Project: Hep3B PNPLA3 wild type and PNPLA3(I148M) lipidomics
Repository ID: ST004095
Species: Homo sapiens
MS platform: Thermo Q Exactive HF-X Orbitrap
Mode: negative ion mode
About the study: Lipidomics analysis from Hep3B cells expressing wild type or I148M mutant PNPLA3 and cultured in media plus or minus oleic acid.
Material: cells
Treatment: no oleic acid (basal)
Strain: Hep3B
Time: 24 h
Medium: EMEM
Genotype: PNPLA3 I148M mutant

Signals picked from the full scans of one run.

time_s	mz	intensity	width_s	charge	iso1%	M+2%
1184	249.0292	1.6e5	10	-	-	-
1184	430.0689	1.0e5	37	-	-	-
1184	330.9934	6.8e4	10	-	-	-
1184	506.9816	5.4e4	12	-	-	-
1184	464.9546	5.4e4	11	-	-	-
1184	300.9018	5.0e4	11	-	-	-
1184	328.9035	5.0e4	6	-	-	-
1184	532.9422	4.6e4	16	-	-	-
1185	446.9056	2.5e5	13	-	-	-
1185	248.8885	2.2e5	26	-	-	-
1185	514.8929	1.5e5	33	-	-	-
1185	248.9350	8.0e4	8	-	-	-
1185	407.1686	7.9e4	94	-	-	-
1185	333.9380	7.8e4	11	-	-	-
1185	223.0281	4.5e4	31	-	-	-
1185	227.9665	3.9e4	23	-	-	-
1185	647.4660	3.9e4	38	-	-	-
1185	504.8654	3.9e4	27	-	-	-
1185	1442.0101	9.1e4	12	-	-	-
1185	1415.9935	7.8e4	11	1	98	42
1185	369.9645	4.3e4	13	-	-	-
1185	317.9650	4.0e4	42	-	-	-
1186	249.0357	1.3e5	6	-	-	-
1186	580.5755	8.1e4	102	-	-	-
1186	401.9254	5.5e4	16	-	-	-
1187	522.9144	8.0e4	9	-	-	-
1187	604.8716	6.5e4	15	-	-	-
1187	248.9310	5.4e4	7	-	-	-
1187	488.8932	4.4e4	14	-	-	-
1187	581.1376	4.0e4	28	-	-	-
1188	582.8804	7.7e4	32	-	-	-
1188	556.8805	6.1e4	8	-	-	-
1189	588.8974	1.3e5	28	-	-	-
1189	1294.1274	1.1e5	5	1	83	-
1189	715.6129	5.7e4	27	-	-	-
1189	572.9240	4.3e4	26	-	-	-
1189	557.5026	4.2e4	27	-	-	-
1190	297.0590	4.7e4	38	-	-	-
1191	859.5875	8.3e4	10	-	-	-
1192	794.6329	5.1e4	14	-	-	-
1192	624.8680	4.6e4	23	-	-	-
1193	815.6047	5.3e4	7	-	-	-
1193	797.6022	1.2e5	11	-	-	-
1193	860.5907	6.1e4	10	-	-	-
1194	763.6047	5.0e4	25	-	-	-
1194	610.5616	4.1e4	27	-	-	-
1195	500.4385	1.1e5	75	-	-	-
1195	640.5954	6.1e4	21	-	-	-
1195	542.4857	4.6e4	33	-	-	-
1196	1457.0286	1.9e5	15	-	-	-
1196	1433.0193	5.7e4	11	-	-	-
1196	645.1505	4.5e4	22	-	-	-
1197	468.8963	9.4e4	34	-	-	-
1197	612.5641	8.8e4	71	-	-	-
1197	594.5912	8.5e4	81	-	-	-
1197	1493.9640	4.2e4	7	1	90	-
1197	297.2434	3.9e4	70	-	-	-
1198	374.9066	1.1e5	34	-	-	-
1198	243.1599	4.7e4	60	-	-	-
1198	248.7127	4.5e4	7	-	-	-
1198	440.8887	4.1e4	21	-	-	-
1199	400.9090	1.4e5	18	-	-	-
1199	332.9218	1.3e5	8	-	-	-
1199	470.9719	9.3e4	34	-	-	-
1199	248.9844	7.9e4	8	-	-	-
1199	1377.9782	7.8e4	10	1	101	46
1199	1458.0320	7.8e4	13	-	-	-
1199	386.9396	7.1e4	10	-	-	-
1199	430.9281	6.1e4	8	-	-	-
1199	357.0111	6.0e4	15	-	-	-
1199	248.9268	5.4e4	13	-	-	-
1199	394.8918	4.9e4	20	-	-	-
1199	368.8892	4.6e4	14	-	-	-
1199	1482.0378	4.4e4	11	-	-	-
1199	376.9037	3.9e4	34	-	-	-
1200	306.9189	1.5e5	19	-	-	-
1200	402.9845	1.5e5	34	-	-	-
1200	623.5986	6.1e4	7	-	-	-
1200	435.8938	5.5e4	36	-	-	-
1200	850.7875	4.1e4	5	-	-	-
1200	593.5879	1.9e5	116	-	-	-
1200	472.9171	4.7e4	13	-	-	-
1200	540.9049	4.0e4	24	-	-	-
1202	724.8726	4.9e4	21	-	-	-
1203	813.5975	2.4e5	10	1	59	19
1203	797.6023	1.2e5	9	1	59	-
1203	793.6292	9.8e4	8	-	-	-
1203	608.6070	6.9e4	34	-	-	-
1203	757.6467	3.9e4	27	-	-	-
1204	859.5874	8.8e4	9	1	70	-
1204	714.6235	5.0e4	11	-	-	-
1204	280.8983	4.8e4	53	-	-	-
1204	364.8796	4.3e4	20	-	-	-
1204	738.5828	4.1e4	10	-	-	-
1205	288.1398	5.4e4	35	-	-	-
1205	582.5309	4.6e4	23	-	-	-
1206	667.6237	8.0e4	73	-	-	-
1206	410.9514	5.4e4	27	-	-	-
1206	578.8686	4.7e4	24	-	-	-
1206	674.9341	3.9e4	25	-	-	-
1207	656.8850	1.3e5	27	-	-	-
1207	510.8813	6.7e4	26	-	-	-
1207	606.9475	5.1e4	14	-	-	-
1208	504.9363	2.1e5	28	-	-	-
1208	274.9766	2.0e5	29	-	-	-
1208	538.9595	8.9e4	34	-	-	-
1208	442.8938	7.9e4	27	-	-	-
1209	536.8837	1.4e5	29	-	-	-
1209	436.9492	8.5e4	35	-	-	-
1209	248.9314	7.0e4	3	-	-	-
1209	273.9804	5.8e4	34	-	-	-
1209	367.9606	5.3e4	17	-	-	-
1209	352.9876	5.1e4	13	-	-	-
1209	673.4810	4.8e4	55	-	-	-
1209	249.0326	2.0e5	18	-	-	-
1209	238.9315	1.4e5	35	-	-	-
1209	348.9539	1.3e5	22	-	-	-
1209	240.9284	5.0e4	3	-	-	-
1209	597.5452	4.9e4	5	-	-	-
1209	439.8886	4.2e4	8	-	-	-
1210	248.9481	2.8e5	6	-	-	-
1210	248.9754	2.3e5	7	-	-	-
1210	248.8848	2.0e5	4	-	-	-
1210	334.9973	1.7e5	9	-	-	-
1210	250.1085	1.4e5	11	-	-	-
1210	248.7129	5.5e4	4	-	-	-
1210	396.9674	4.3e4	10	-	-	-
1210	265.9505	4.0e4	32	-	-	-
1211	294.1791	7.2e4	16	-	-	-
1211	248.9356	6.8e4	4	-	-	-
1212	951.7655	1.2e5	4	1	62	-
1212	925.7506	9.9e4	5	1	49	-
1212	285.9086	5.5e4	11	-	-	-
1212	899.7347	4.3e4	4	-	-	-
1212	891.7219	3.9e4	6	-	-	-
1213	856.7629	6.0e4	4	1	59	-
1213	268.9543	5.5e4	11	-	-	-
1214	225.0072	8.2e4	10	-	-	-
1214	299.0262	4.3e4	14	-	-	-
1215	336.9415	1.1e5	13	-	-	-
1215	865.7060	4.2e4	8	-	-	-
1215	217.0001	3.9e4	5	-	-	-
1216	226.9656	2.6e5	13	-	-	-
1216	228.9633	4.7e4	46	-	-	-
1216	239.9026	4.3e4	15	-	-	-
1216	257.0517	3.8e4	7	-	-	-
1216	927.7660	2.1e5	5	1	67	20
1216	215.0045	5.7e4	10	-	-	-
1216	1003.7955	4.7e4	5	-	-	-
1216	823.7030	4.1e4	4	-	-	-
1217	978.7851	8.3e4	4	-	-	-
1217	977.7810	7.5e4	5	-	-	-
1217	288.9363	5.2e4	14	-	-	-
1217	225.8969	3.9e4	9	-	-	-
1218	429.1503	6.4e4	13	-	-	-
1219	607.6036	1.3e5	123	-	-	-
1219	622.6226	8.8e4	32	-	-	-
1219	511.4730	5.1e4	24	-	-	-
1219	297.0472	3.9e4	5	-	-	-
1220	362.9410	1.5e5	54	1	29	-
1220	214.4893	9.8e4	20	-	-	-
1220	396.9675	5.8e4	15	-	-	-
1220	713.6202	5.8e4	23	-	-	-
1220	679.6605	4.4e4	9	-	-	-
1221	378.9183	3.7e5	23	-	-	-
1221	1432.0226	5.4e4	14	1	107	-
1221	207.0883	5.4e4	56	-	-	-
1221	328.9035	4.7e4	27	-	-	-
1222	402.9845	1.6e5	22	-	-	-
1222	248.9930	6.1e4	9	-	-	-
1222	435.8939	5.9e4	17	-	-	-
1222	216.9806	4.8e4	22	-	-	-
1222	330.0358	4.3e4	24	-	-	-
1222	440.8888	4.1e4	14	-	-	-
1222	514.4544	4.1e4	22	-	-	-
1222	316.9582	4.1e4	11	-	-	-
1223	555.4983	3.0e5	23	-	-	-
1223	514.8930	1.4e5	20	-	-	-
1223	612.5637	8.1e4	23	-	-	-
1223	234.9292	8.1e4	22	-	-	-
1223	510.8812	5.8e4	20	-	-	-
1223	606.9474	5.7e4	17	-	-	-
1223	376.9034	5.6e4	7	-	-	-
1223	368.8893	5.0e4	21	-	-	-
1223	373.0491	4.5e4	26	-	-	-
1223	578.8687	4.3e4	5	-	-	-
1224	274.9765	2.1e5	20	-	-	-
1224	333.9379	9.0e4	19	-	-	-
1224	369.9645	4.8e4	20	-	-	-
1224	488.8930	4.4e4	17	-	-	-
1224	624.8680	4.4e4	15	-	-	-
1224	529.4712	4.1e4	15	-	-	-
1224	506.9814	3.9e4	41	-	-	-
1224	520.8866	3.8e4	15	-	-	-
1225	582.8805	7.2e4	12	-	-	-
1225	793.6287	4.5e4	6	-	-	-
1225	798.6065	4.5e4	6	-	-	-
1225	410.9512	4.1e4	5	-	-	-
1225	446.9057	2.2e5	21	-	-	-
1225	374.9064	1.3e5	20	-	-	-
